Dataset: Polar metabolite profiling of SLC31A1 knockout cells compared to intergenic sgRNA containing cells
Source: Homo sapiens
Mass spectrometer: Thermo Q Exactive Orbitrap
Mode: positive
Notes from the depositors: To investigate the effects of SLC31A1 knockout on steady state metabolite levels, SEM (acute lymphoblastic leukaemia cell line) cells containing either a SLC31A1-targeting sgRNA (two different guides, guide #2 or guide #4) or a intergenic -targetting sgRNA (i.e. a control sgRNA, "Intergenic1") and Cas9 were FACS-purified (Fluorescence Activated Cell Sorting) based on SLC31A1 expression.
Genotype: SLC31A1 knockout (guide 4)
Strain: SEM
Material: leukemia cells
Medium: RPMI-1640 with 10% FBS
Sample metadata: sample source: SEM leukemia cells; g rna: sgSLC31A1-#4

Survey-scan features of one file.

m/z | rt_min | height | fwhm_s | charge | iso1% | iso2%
137.082 | 4.67 | 2.3e5 | 6 | - | - | -
224.055 | 4.68 | 1.6e6 | 18 | 1 | 12 | -
164.082 | 4.68 | 7.2e5 | 13 | - | - | -
182.045 | 4.70 | 6.5e5 | 42 | - | - | -
246.116 | 4.70 | 3.2e5 | 47 | - | - | -
169.069 | 4.70 | 2.5e5 | 21 | - | - | -
241.154 | 4.72 | 4.6e5 | 20 | - | - | -
73.076 | 4.72 | 4.3e5 | 9 | - | - | -
112.087 | 4.72 | 2.3e5 | 8 | - | - | -
810.008 | 4.74 | 3.5e5 | 11 | - | - | -
200.055 | 4.76 | 1.5e6 | 40 | - | - | -
120.065 | 4.80 | 1.4e6 | 7 | - | - | -
89.997 | 4.80 | 1.3e6 | 5 | - | - | -
344.097 | 4.80 | 5.3e5 | 22 | - | - | -
89.995 | 4.80 | 3.8e5 | 30 | - | - | -
286.139 | 4.80 | 3.5e5 | 30 | - | - | -
414.028 | 4.82 | 6.2e5 | 34 | - | - | -
135.055 | 4.82 | 4.5e5 | 20 | - | - | -
414.229 | 4.82 | 3.8e5 | 36 | - | - | -
193.083 | 4.82 | 2.2e5 | 13 | - | - | -
221.121 | 4.86 | 6.6e5 | 44 | - | - | -
413.782 | 4.86 | 4.2e5 | 52 | - | - | -
127.039 | 4.88 | 5.7e5 | 34 | - | - | -
202.084 | 4.88 | 4.5e5 | 14 | - | - | -
136.063 | 4.90 | 5.4e5 | 14 | - | - | -
869.942 | 4.91 | 2.6e5 | 55 | - | - | -
328.139 | 4.93 | 3.8e5 | 38 | - | - | -
413.774 | 4.93 | 2.9e5 | 21 | - | - | -
243.061 | 4.93 | 2.8e5 | 36 | - | - | -
126.101 | 4.95 | 1.7e6 | 7 | - | - | -
202.107 | 4.95 | 3.9e5 | 41 | - | - | -
310.128 | 4.95 | 2.3e5 | 32 | - | - | -
154.097 | 4.97 | 4.4e5 | 22 | - | - | -
199.116 | 4.99 | 2.9e5 | 20 | - | - | -
221.092 | 5.01 | 1.6e6 | 21 | - | - | -
206.045 | 5.01 | 3.4e5 | 20 | - | - | -
126.101 | 5.03 | 2.0e6 | 11 | - | - | -
120.066 | 5.03 | 1.9e6 | 14 | - | - | -
379.971 | 5.03 | 7.4e5 | 61 | - | - | -
124.085 | 5.03 | 5.0e5 | 14 | - | - | -
414.235 | 5.03 | 3.3e5 | 24 | - | - | -
152.108 | 5.03 | 2.5e5 | 17 | - | - | -
128.101 | 5.05 | 2.0e6 | 16 | - | - | -
158.090 | 5.05 | 4.1e5 | 18 | - | - | -
217.140 | 5.05 | 3.8e5 | 16 | - | - | -
417.997 | 5.05 | 3.8e5 | 47 | - | - | -
140.079 | 5.05 | 3.7e5 | 15 | - | - | -
414.223 | 5.05 | 3.6e5 | 52 | - | - | -
118.065 | 5.05 | 3.4e5 | 34 | - | - | -
130.159 | 5.07 | 1.3e6 | 15 | 1 | 13 | -
129.108 | 5.09 | 3.0e5 | 14 | - | - | -
176.121 | 5.09 | 2.3e5 | 13 | - | - | -
97.028 | 5.11 | 2.4e5 | 38 | - | - | -
152.082 | 5.12 | 4.4e5 | 13 | - | - | -
187.071 | 5.12 | 4.4e5 | 15 | - | - | -
73.076 | 5.12 | 3.8e5 | 13 | - | - | -
97.076 | 5.12 | 2.6e5 | 13 | - | - | -
89.997 | 5.14 | 1.4e6 | 26 | - | - | -
82.052 | 5.14 | 2.3e5 | 14 | - | - | -
227.083 | 5.16 | 2.4e5 | 16 | - | - | -
111.080 | 5.18 | 1.7e6 | 40 | - | - | -
137.071 | 5.18 | 9.6e5 | 36 | - | - | -
123.055 | 5.18 | 6.1e5 | 9 | - | - | -
201.078 | 5.18 | 3.7e5 | 18 | - | - | -
103.500 | 5.18 | 3.1e5 | 63 | - | - | -
413.983 | 5.20 | 1.7e6 | 59 | - | - | -
413.968 | 5.20 | 6.4e5 | 65 | - | - | -
123.080 | 5.20 | 6.3e5 | 33 | - | - | -
201.079 | 5.20 | 2.9e5 | 11 | - | - | -
414.050 | 5.20 | 2.7e5 | 26 | - | - | -
83.060 | 5.22 | 2.1e6 | 10 | - | - | -
418.008 | 5.22 | 3.8e5 | 45 | - | - | -
152.058 | 5.22 | 2.4e5 | 13 | - | - | -
396.979 | 5.24 | 4.4e5 | 25 | 1 | 20 | -
380.963 | 5.24 | 4.4e5 | 56 | - | - | -
414.034 | 5.26 | 1.2e6 | 67 | - | - | -
255.043 | 5.28 | 1.1e6 | 9 | - | - | -
413.780 | 5.28 | 4.7e5 | 21 | 1 | 20 | -
89.997 | 5.30 | 1.4e6 | 6 | - | - | -
90.108 | 5.32 | 4.7e5 | 53 | - | - | -
414.028 | 5.34 | 8.1e5 | 8 | - | - | -
212.102 | 5.34 | 6.6e5 | 7 | - | - | -
297.108 | 5.34 | 5.2e5 | 8 | - | - | -
198.087 | 5.34 | 5.1e5 | 7 | - | - | -
151.086 | 5.34 | 2.4e5 | 11 | - | - | -
243.097 | 5.35 | 1.8e6 | 9 | 1 | 13 | 7
170.045 | 5.35 | 1.8e6 | 9 | - | - | -
302.087 | 5.35 | 1.7e6 | 7 | - | - | -
244.081 | 5.35 | 1.4e6 | 9 | 1 | 11 | -
290.087 | 5.35 | 9.6e5 | 8 | - | - | -
272.076 | 5.35 | 8.4e5 | 9 | - | - | -
179.081 | 5.35 | 7.3e5 | 8 | - | - | -
207.076 | 5.35 | 7.1e5 | 13 | - | - | -
315.118 | 5.35 | 7.0e5 | 7 | - | - | -
403.005 | 5.35 | 6.0e5 | 7 | - | - | -
200.092 | 5.35 | 5.3e5 | 15 | - | - | -
212.055 | 5.35 | 4.6e5 | 10 | - | - | -
257.076 | 5.35 | 4.6e5 | 9 | - | - | -
268.081 | 5.35 | 3.8e5 | 25 | - | - | -
226.082 | 5.35 | 3.8e5 | 9 | - | - | -
325.103 | 5.35 | 3.6e5 | 11 | - | - | -
208.060 | 5.35 | 3.6e5 | 8 | - | - | -
277.065 | 5.35 | 3.4e5 | 9 | - | - | -
309.126 | 5.35 | 3.3e5 | 6 | - | - | -
398.976 | 5.35 | 3.3e5 | 7 | - | - | -
215.066 | 5.35 | 3.0e5 | 11 | - | - | -
205.071 | 5.35 | 2.6e5 | 10 | - | - | -
326.087 | 5.35 | 2.2e5 | 15 | - | - | -
180.065 | 5.37 | 1.8e6 | 7 | - | - | -
198.076 | 5.37 | 1.4e6 | 11 | 1 | 11 | -
172.097 | 5.37 | 1.4e6 | 8 | - | - | -
199.071 | 5.37 | 1.3e6 | 9 | - | - | -
190.071 | 5.37 | 1.0e6 | 32 | - | - | -
273.060 | 5.37 | 9.3e5 | 7 | - | - | -
226.132 | 5.37 | 8.8e5 | 7 | - | - | -
166.050 | 5.37 | 8.0e5 | 7 | - | - | -
260.076 | 5.37 | 6.3e5 | 15 | - | - | -
209.092 | 5.37 | 6.1e5 | 23 | - | - | -
226.071 | 5.37 | 6.0e5 | 57 | - | - | -
195.076 | 5.37 | 5.9e5 | 9 | - | - | -
298.092 | 5.37 | 5.6e5 | 9 | - | - | -
331.113 | 5.37 | 5.0e5 | 7 | - | - | -
237.087 | 5.37 | 4.5e5 | 13 | - | - | -
358.141 | 5.37 | 4.3e5 | 10 | - | - | -
271.092 | 5.37 | 4.1e5 | 9 | - | - | -
303.071 | 5.37 | 4.1e5 | 6 | - | - | -
210.076 | 5.37 | 4.1e5 | 13 | - | - | -
344.097 | 5.37 | 4.0e5 | 25 | - | - | -
222.076 | 5.37 | 3.3e5 | 9 | - | - | -
330.081 | 5.37 | 3.2e5 | 22 | - | - | -
335.006 | 5.37 | 3.1e5 | 6 | - | - | -
288.071 | 5.37 | 2.7e5 | 8 | - | - | -
350.108 | 5.37 | 2.6e5 | 13 | - | - | -
181.061 | 5.37 | 2.4e5 | 15 | - | - | -
296.076 | 5.37 | 2.3e5 | 14 | - | - | -
177.066 | 5.37 | 2.3e5 | 30 | - | - | -
240.086 | 5.39 | 1.2e6 | 11 | - | - | -
170.081 | 5.39 | 5.8e5 | 13 | - | - | -
199.108 | 5.39 | 5.8e5 | 11 | - | - | -
109.076 | 5.39 | 4.5e5 | 13 | - | - | -
248.076 | 5.39 | 4.2e5 | 9 | - | - | -
244.129 | 5.39 | 3.4e5 | 23 | - | - | -
152.034 | 5.39 | 2.9e5 | 10 | - | - | -
253.082 | 5.39 | 2.7e5 | 8 | - | - | -
287.076 | 5.39 | 2.6e5 | 26 | - | - | -
257.065 | 5.39 | 2.5e5 | 8 | - | - | -
187.060 | 5.39 | 2.5e5 | 47 | - | - | -
135.055 | 5.39 | 2.4e5 | 9 | - | - | -
357.110 | 5.39 | 2.3e5 | 8 | - | - | -
232.118 | 5.39 | 2.3e5 | 29 | - | - | -
295.092 | 5.39 | 2.1e5 | 26 | - | - | -
276.144 | 5.41 | 2.0e6 | 11 | 1 | 13 | -
217.118 | 5.41 | 1.8e6 | 13 | - | - | -
329.114 | 5.41 | 1.5e6 | 9 | - | - | -
103.039 | 5.41 | 9.1e5 | 37 | - | - | -
256.081 | 5.41 | 8.7e5 | 16 | - | - | -
251.069 | 5.41 | 7.3e5 | 10 | - | - | -
345.087 | 5.41 | 6.8e5 | 10 | - | - | -
126.079 | 5.41 | 6.6e5 | 11 | - | - | -
132.066 | 5.41 | 5.8e5 | 38 | - | - | -
328.118 | 5.41 | 5.6e5 | 7 | - | - | -
320.097 | 5.41 | 3.6e5 | 15 | - | - | -
238.071 | 5.41 | 3.5e5 | 19 | - | - | -
301.120 | 5.41 | 3.3e5 | 8 | - | - | -
142.063 | 5.41 | 2.9e5 | 11 | - | - | -
218.066 | 5.41 | 2.7e5 | 10 | - | - | -
181.049 | 5.41 | 2.5e5 | 17 | - | - | -
274.092 | 5.43 | 1.9e6 | 15 | 1 | 15 | -
160.060 | 5.43 | 1.3e6 | 38 | 1 | 11 | -
314.087 | 5.43 | 3.9e5 | 11 | - | - | -
186.040 | 5.43 | 3.6e5 | 13 | - | - | -
313.103 | 5.43 | 3.1e5 | 15 | - | - | -
173.098 | 5.45 | 1.8e6 | 11 | - | - | -
173.082 | 5.45 | 1.2e6 | 16 | - | - | -
114.055 | 5.45 | 7.5e5 | 59 | - | - | -
108.068 | 5.45 | 6.4e5 | 13 | - | - | -
173.080 | 5.45 | 5.9e5 | 13 | - | - | -
142.073 | 5.45 | 4.3e5 | 10 | - | - | -
211.071 | 5.45 | 3.3e5 | 18 | - | - | -
238.092 | 5.45 | 3.3e5 | 15 | - | - | -
266.066 | 5.45 | 3.1e5 | 16 | - | - | -
271.081 | 5.45 | 2.5e5 | 9 | - | - | -
194.066 | 5.45 | 2.4e5 | 14 | - | - | -
341.115 | 5.45 | 2.3e5 | 9 | - | - | -
249.087 | 5.45 | 2.2e5 | 15 | - | - | -
330.118 | 5.47 | 4.5e5 | 13 | - | - | -
82.052 | 5.47 | 3.4e5 | 28 | - | - | -
322.093 | 5.47 | 3.2e5 | 8 | - | - | -
373.168 | 5.47 | 2.5e5 | 20 | - | - | -
256.129 | 5.47 | 2.3e5 | 18 | - | - | -
113.023 | 5.47 | 2.3e5 | 14 | - | - | -
380.984 | 5.47 | 2.2e5 | 51 | - | - | -
145.097 | 5.49 | 5.8e5 | 32 | - | - | -
158.045 | 5.49 | 4.9e5 | 15 | - | - | -
191.048 | 5.49 | 3.8e5 | 15 | - | - | -
87.063 | 5.49 | 2.8e5 | 26 | - | - | -
245.065 | 5.51 | 6.9e5 | 16 | - | - | -
152.070 | 5.51 | 4.5e5 | 14 | - | - | -
197.053 | 5.51 | 3.3e5 | 15 | - | - | -
173.107 | 5.51 | 2.9e5 | 10 | - | - | -
213.123 | 5.53 | 4.7e5 | 13 | - | - | -
348.109 | 5.53 | 4.2e5 | 11 | - | - | -
364.989 | 5.53 | 3.8e5 | 26 | - | - | -
178.071 | 5.53 | 2.6e5 | 31 | - | - | -
362.107 | 5.53 | 2.4e5 | 34 | - | - | -
159.068 | 5.53 | 2.2e5 | 10 | - | - | -
185.045 | 5.55 | 5.2e5 | 64 | - | - | -
169.097 | 5.55 | 3.9e5 | 25 | - | - | -
288.082 | 5.55 | 3.7e5 | 16 | - | - | -
306.165 | 5.55 | 2.8e5 | 7 | - | - | -
127.087 | 5.56 | 4.1e5 | 37 | - | - | -
230.066 | 5.58 | 1.8e6 | 22 | 1 | 11 | -
138.116 | 5.58 | 1.3e6 | 14 | - | - | -
252.086 | 5.58 | 6.8e5 | 21 | 1 | 22 | -
173.128 | 5.58 | 4.2e5 | 13 | - | - | -
760.582 | 5.58 | 4.2e5 | 73 | - | - | -
287.087 | 5.58 | 4.1e5 | 18 | - | - | -
87.044 | 5.58 | 4.0e5 | 16 | - | - | -
159.082 | 5.58 | 4.0e5 | 11 | - | - | -
91.107 | 5.58 | 3.4e5 | 15 | - | - | -
263.050 | 5.58 | 3.2e5 | 14 | - | - | -
346.149 | 5.60 | 6.1e5 | 11 | - | - | -
160.074 | 5.60 | 4.7e5 | 15 | - | - | -
180.145 | 5.60 | 3.8e5 | 15 | - | - | -
185.073 | 5.60 | 2.8e5 | 9 | - | - | -
197.044 | 5.62 | 1.1e6 | 17 | - | - | -
289.136 | 5.62 | 5.4e5 | 18 | - | - | -
353.166 | 5.62 | 3.4e5 | 11 | - | - | -
132.107 | 5.62 | 3.0e5 | 8 | - | - | -
315.082 | 5.66 | 7.3e5 | 20 | - | - | -
400.243 | 5.66 | 2.7e5 | 90 | - | - | -
193.084 | 5.68 | 5.4e5 | 20 | - | - | -
140.071 | 5.68 | 4.2e5 | 31 | - | - | -
98.071 | 5.68 | 4.1e5 | 21 | - | - | -
788.613 | 5.68 | 3.6e5 | 76 | - | - | -
295.064 | 5.68 | 2.5e5 | 16 | - | - | -
164.092 | 5.70 | 6.5e5 | 20 | - | - | -
271.038 | 5.70 | 2.9e5 | 20 | - | - | -
296.060 | 5.72 | 1.1e6 | 14 | - | - | -
128.071 | 5.72 | 5.9e5 | 23 | - | - | -
419.964 | 5.72 | 4.3e5 | 54 | - | - | -
169.061 | 5.74 | 1.2e6 | 28 | - | - | -
218.083 | 5.74 | 3.7e5 | 13 | - | - | -
313.175 | 5.74 | 3.3e5 | 68 | - | - | -
391.151 | 5.74 | 3.2e5 | 11 | - | - | -
192.015 | 5.76 | 5.7e5 | 20 | - | - | -
260.124 | 5.76 | 3.9e5 | 24 | - | - | -
236.076 | 5.77 | 4.5e5 | 22 | - | - | -
300.107 | 5.77 | 4.3e5 | 32 | - | - | -
144.077 | 5.77 | 3.3e5 | 18 | - | - | -
76.076 | 5.77 | 3.2e5 | 11 | - | - | -
192.066 | 5.77 | 2.5e5 | 26 | - | - | -
301.137 | 5.77 | 2.2e5 | 15 | - | - | -
250.092 | 5.79 | 2.1e6 | 15 | 1 | 10 | -
184.108 | 5.79 | 7.9e5 | 14 | - | - | -
318.118 | 5.79 | 7.5e5 | 32 | - | - | -
270.064 | 5.79 | 3.4e5 | 14 | - | - | -
236.113 | 5.81 | 1.0e6 | 22 | - | - | -
289.091 | 5.81 | 3.1e5 | 18 | - | - | -
148.060 | 5.81 | 2.5e5 | 47 | - | - | -
284.124 | 5.81 | 2.5e5 | 62 | - | - | -
334.113 | 5.83 | 4.2e5 | 72 | - | - | -
103.050 | 5.83 | 3.0e5 | 13 | - | - | -
147.076 | 5.85 | 6.2e5 | 54 | - | - | -
259.081 | 5.85 | 2.3e5 | 17 | - | - | -
102.055 | 5.87 | 2.0e6 | 14 | - | - | -
203.055 | 5.87 | 1.4e6 | 57 | - | - | -
150.055 | 5.87 | 8.8e5 | 14 | - | - | -
235.075 | 5.87 | 6.8e5 | 11 | - | - | -
192.098 | 5.87 | 6.0e5 | 22 | - | - | -
134.118 | 5.87 | 3.9e5 | 28 | - | - | -
193.133 | 5.87 | 3.8e5 | 67 | - | - | -
254.066 | 5.89 | 5.2e5 | 18 | - | - | -
258.108 | 5.89 | 2.3e5 | 42 | - | - | -
223.100 | 5.91 | 1.7e6 | 22 | - | - | -
350.125 | 5.91 | 5.4e5 | 15 | - | - | -
215.066 | 5.91 | 3.0e5 | 31 | - | - | -
420.956 | 5.91 | 2.4e5 | 62 | - | - | -
115.123 | 5.91 | 2.2e5 | 88 | - | - | -
815.935 | 5.93 | 6.8e5 | 61 | 1 | 71 | -
142.086 | 5.93 | 3.2e5 | 41 | - | - | -
130.086 | 5.93 | 2.5e5 | 20 | - | - | -
150.076 | 5.95 | 7.9e5 | 18 | - | - | -
326.125 | 5.95 | 2.9e5 | 8 | - | - | -
168.090 | 5.95 | 2.8e5 | 13 | - | - | -
814.932 | 5.99 | 1.7e6 | 147 | - | - | -
118.081 | 5.99 | 5.8e5 | 7 | - | - | -
263.076 | 5.99 | 2.9e5 | 17 | - | - | -
383.217 | 5.99 | 2.9e5 | 63 | - | - | -
186.087 | 5.99 | 2.4e5 | 22 | - | - | -
118.081 | 6.00 | 5.9e5 | 13 | - | - | -
91.107 | 6.00 | 4.0e5 | 11 | - | - | -
370.233 | 6.00 | 2.8e5 | 17 | - | - | -
138.116 | 6.02 | 1.0e6 | 15 | - | - | -
173.128 | 6.02 | 3.6e5 | 16 | - | - | -
180.145 | 6.02 | 3.4e5 | 14 | - | - | -
221.092 | 6.02 | 3.3e5 | 44 | - | - | -
197.092 | 6.04 | 1.5e6 | 17 | 1 | 11 | -
247.092 | 6.04 | 4.0e5 | 24 | - | - | -
130.159 | 6.06 | 6.5e5 | 38 | - | - | -
220.081 | 6.08 | 1.3e6 | 32 | - | - | -
195.076 | 6.08 | 7.0e5 | 30 | - | - | -
372.128 | 6.08 | 2.4e5 | 31 | - | - | -
154.050 | 6.10 | 1.5e6 | 16 | - | - | -
172.060 | 6.10 | 1.2e6 | 21 | 1 | 10 | -
118.090 | 6.10 | 8.0e5 | 14 | - | - | -
434.935 | 6.10 | 6.2e5 | 64 | - | - | -
198.043 | 6.10 | 3.0e5 | 37 | - | - | -
118.092 | 6.10 | 3.0e5 | 13 | - | - | -
120.061 | 6.10 | 3.0e5 | 9 | - | - | -
127.050 | 6.10 | 2.8e5 | 25 | - | - | -
118.051 | 6.10 | 2.7e5 | 15 | - | - | -
172.108 | 6.12 | 1.3e6 | 25 | - | - | -
116.071 | 6.12 | 1.2e6 | 18 | - | - | -
118.120 | 6.12 | 4.9e5 | 14 | - | - | -
247.166 | 6.12 | 4.1e5 | 62 | - | - | -
192.096 | 6.12 | 2.8e5 | 8 | - | - | -
234.077 | 6.14 | 1.2e6 | 68 | 1 | 13 | -
242.113 | 6.14 | 7.4e5 | 42 | - | - | -
365.206 | 6.14 | 2.3e5 | 55 | - | - | -
218.113 | 6.16 | 6.8e5 | 37 | - | - | -
165.066 | 6.16 | 6.0e5 | 37 | - | - | -
212.103 | 6.16 | 3.3e5 | 15 | - | - | -
253.080 | 6.16 | 2.4e5 | 26 | - | - | -
263.123 | 6.18 | 1.2e6 | 72 | - | - | -
319.130 | 6.18 | 3.4e5 | 23 | - | - | -
160.097 | 6.18 | 3.0e5 | 26 | - | - | -
233.065 | 6.20 | 7.7e5 | 59 | - | - | -
516.037 | 6.20 | 6.2e5 | 21 | 1 | 31 | -
251.102 | 6.22 | 1.6e6 | 17 | - | - | -
124.063 | 6.22 | 1.3e6 | 53 | - | - | -
332.097 | 6.22 | 3.8e5 | 24 | - | - | -
228.098 | 6.22 | 2.9e5 | 45 | - | - | -
135.101 | 6.22 | 2.5e5 | 94 | - | - | -
154.074 | 6.23 | 8.0e5 | 21 | - | - | -
292.114 | 6.23 | 4.5e5 | 13 | - | - | -
212.105 | 6.23 | 2.9e5 | 10 | - | - | -
131.081 | 6.25 | 2.0e6 | 57 | - | - | -
173.056 | 6.25 | 1.2e6 | 15 | - | - | -
281.113 | 6.25 | 8.6e5 | 17 | - | - | -
274.139 | 6.25 | 6.0e5 | 48 | - | - | -
185.083 | 6.25 | 2.3e5 | 22 | - | - | -
284.076 | 6.27 | 1.3e6 | 21 | 1 | 15 | -
102.051 | 6.27 | 8.1e5 | 8 | - | - | -
120.069 | 6.27 | 5.2e5 | 17 | - | - | -
185.056 | 6.27 | 3.6e5 | 21 | - | - | -
133.072 | 6.27 | 3.1e5 | 11 | - | - | -
317.134 | 6.29 | 2.0e6 | 20 | 1 | 14 | -
205.097 | 6.29 | 1.6e6 | 18 | - | - | -
263.102 | 6.29 | 1.5e6 | 17 | - | - | -
293.134 | 6.29 | 9.6e5 | 33 | - | - | -
120.061 | 6.29 | 6.2e5 | 15 | - | - | -
278.104 | 6.29 | 5.1e5 | 16 | - | - | -
102.049 | 6.29 | 3.6e5 | 22 | - | - | -
392.287 | 6.29 | 3.1e5 | 62 | - | - | -
120.031 | 6.29 | 2.9e5 | 11 | - | - | -
253.118 | 6.29 | 2.9e5 | 17 | - | - | -
260.093 | 6.29 | 2.4e5 | 14 | - | - | -
361.140 | 6.29 | 2.2e5 | 8 | - | - | -
158.092 | 6.31 | 1.9e6 | 34 | - | - | -
216.134 | 6.31 | 1.6e6 | 16 | - | - | -
166.107 | 6.31 | 1.1e6 | 13 | - | - | -
404.118 | 6.31 | 7.7e5 | 30 | - | - | -
156.029 | 6.31 | 6.0e5 | 41 | - | - | -
339.116 | 6.31 | 4.3e5 | 14 | - | - | -
630.047 | 6.31 | 4.2e5 | 37 | - | - | -
151.062 | 6.31 | 3.4e5 | 18 | - | - | -
186.089 | 6.31 | 3.1e5 | 43 | - | - | -
159.083 | 6.31 | 2.4e5 | 9 | - | - | -
295.057 | 6.31 | 2.2e5 | 18 | - | - | -
200.103 | 6.33 | 8.6e5 | 33 | - | - | -
325.119 | 6.33 | 3.2e5 | 15 | - | - | -
852.884 | 6.33 | 2.8e5 | 31 | - | - | -
198.104 | 6.33 | 2.5e5 | 16 | - | - | -
247.100 | 6.33 | 2.3e5 | 63 | - | - | -
109.063 | 6.35 | 1.8e6 | 17 | - | - | -
144.085 | 6.35 | 8.0e5 | 16 | - | - | -
203.178 | 6.35 | 6.9e5 | 15 | - | - | -
104.053 | 6.35 | 6.0e5 | 17 | - | - | -
120.100 | 6.35 | 4.4e5 | 29 | - | - | -
203.082 | 6.35 | 3.0e5 | 37 | - | - | -
152.054 | 6.35 | 2.9e5 | 15 | - | - | -
306.080 | 6.35 | 2.8e5 | 15 | - | - | -
159.070 | 6.35 | 2.6e5 | 7 | - | - | -
113.071 | 6.37 | 1.1e6 | 49 | - | - | -
203.026 | 6.37 | 7.3e5 | 15 | - | - | -
836.912 | 6.37 | 6.2e5 | 42 | - | - | -
202.095 | 6.37 | 5.5e5 | 39 | - | - | -
182.092 | 6.37 | 4.0e5 | 13 | - | - | -
203.118 | 6.37 | 3.7e5 | 10 | - | - | -
140.044 | 6.37 | 3.4e5 | 17 | - | - | -
126.079 | 6.37 | 2.6e5 | 14 | - | - | -
204.100 | 6.39 | 1.3e6 | 14 | - | - | -
307.076 | 6.39 | 1.0e6 | 11 | - | - | -
155.069 | 6.39 | 8.5e5 | 16 | - | - | -
158.068 | 6.39 | 8.4e5 | 11 | - | - | -
137.045 | 6.39 | 3.9e5 | 14 | - | - | -
250.051 | 6.39 | 3.2e5 | 49 | - | - | -
228.123 | 6.39 | 2.5e5 | 37 | - | - | -
91.058 | 6.39 | 2.2e5 | 32 | - | - | -
